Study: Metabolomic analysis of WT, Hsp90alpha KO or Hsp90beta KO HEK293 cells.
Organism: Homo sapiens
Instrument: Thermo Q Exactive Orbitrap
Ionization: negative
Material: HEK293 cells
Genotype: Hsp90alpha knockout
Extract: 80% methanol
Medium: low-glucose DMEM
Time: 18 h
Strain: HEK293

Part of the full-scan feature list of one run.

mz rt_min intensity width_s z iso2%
333.053 11.84 8.0e4 10 - -
338.996 11.84 5.1e4 11 - -
182.046 11.84 4.8e4 19 - -
130.015 11.84 4.3e4 26 - -
101.036 11.84 3.9e4 19 - -
169.026 11.84 3.6e4 5 - -
206.057 11.84 3.6e4 12 - -
224.070 11.86 3.4e5 12 - -
134.028 11.86 2.3e5 12 - -
222.058 11.86 2.0e5 12 - -
511.085 11.86 7.9e4 8 - -
113.061 11.86 5.0e4 31 - -
157.025 11.86 4.9e4 56 - -
167.035 11.86 4.5e4 23 - -
415.055 11.86 4.4e4 5 - -
208.036 11.86 4.3e4 13 - -
199.098 11.86 4.2e4 17 - -
163.040 11.86 4.0e4 8 - -
454.078 11.88 2.6e5 7 - -
418.090 11.88 1.4e5 7 - -
127.001 11.88 9.1e4 18 - -
448.088 11.88 7.4e4 18 - -
212.075 11.88 7.0e4 37 - -
478.090 11.88 6.9e4 6 - -
169.062 11.88 6.3e4 20 - -
140.571 11.88 6.3e4 6 - -
159.103 11.88 6.3e4 24 - -
152.046 11.88 5.8e4 24 - -
525.154 11.88 5.8e4 8 - -
404.025 11.88 5.3e4 8 - -
88.988 11.88 4.5e4 17 - -
323.008 11.88 4.4e4 6 - -
211.061 11.88 3.8e4 10 - -
213.150 11.88 3.4e4 12 - -
517.112 11.90 2.2e5 11 - -
382.042 11.90 1.9e5 10 - -
155.046 11.90 1.7e5 376 - -
337.001 11.90 1.4e5 16 - -
371.071 11.90 8.8e4 5 - -
406.032 11.90 8.0e4 11 - -
665.119 11.90 8.0e4 6 - -
396.108 11.90 6.2e4 8 - -
604.132 11.90 5.9e4 4 - -
162.023 11.90 5.9e4 6 - -
180.030 11.90 5.7e4 39 - -
475.097 11.90 5.4e4 10 - -
218.103 11.90 4.7e4 14 - -
196.073 11.90 4.3e4 6 - -
189.030 11.90 4.1e4 11 - -
643.137 11.92 2.4e5 7 - -
443.046 11.92 1.9e5 17 - -
385.052 11.92 1.7e5 8 - -
132.057 11.92 1.0e5 7 - -
156.912 11.92 9.4e4 8 - -
301.026 11.92 8.8e4 8 - -
335.157 11.92 7.8e4 8 - -
558.066 11.92 7.8e4 11 - -
148.044 11.92 7.3e4 18 - -
318.060 11.92 6.3e4 11 - -
596.091 11.92 5.1e4 6 - -
349.064 11.94 3.2e5 10 - -
407.058 11.94 1.1e5 11 - -
150.002 11.94 8.2e4 13 - -
341.177 11.94 7.3e4 13 - -
618.099 11.94 7.2e4 8 - -
162.031 11.94 7.1e4 12 - -
307.151 11.94 5.7e4 19 - -
183.102 11.94 5.0e4 11 - -
118.041 11.94 4.7e4 17 - -
654.088 11.96 1.1e5 14 - -
854.185 11.96 1.0e5 5 - -
393.095 11.96 8.1e4 17 - -
165.067 11.96 6.6e4 20 - -
274.141 11.96 6.2e4 18 - -
685.194 11.96 5.9e4 10 - -
244.985 11.96 5.6e4 6 - -
322.046 11.98 3.1e5 23 - -
501.031 11.98 1.8e5 13 - -
112.015 11.98 1.1e5 23 - -
865.135 11.98 8.7e4 13 - -
89.025 11.98 7.0e4 7 - -
91.030 11.98 3.4e4 12 - -
596.115 12.00 2.1e5 12 - -
146.569 12.00 1.4e5 14 - -
169.087 12.00 1.1e5 31 - -
168.030 12.00 8.0e4 20 - -
313.171 12.00 7.6e4 13 - -
103.004 12.00 3.8e4 13 - -
403.054 12.02 1.7e5 12 - -
193.015 12.02 1.1e5 11 - -
367.066 12.02 9.3e4 11 - -
256.044 12.02 8.7e4 12 - -
484.073 12.02 8.6e4 7 - -
278.055 12.02 8.2e4 8 - -
125.121 12.02 7.0e4 8 - -
166.038 12.02 6.1e4 8 - -
70.235 12.02 3.6e4 8 - -
174.053 12.04 2.1e5 18 - -
71.014 12.04 1.1e5 10 - -
948.676 12.04 1.1e5 7 - -
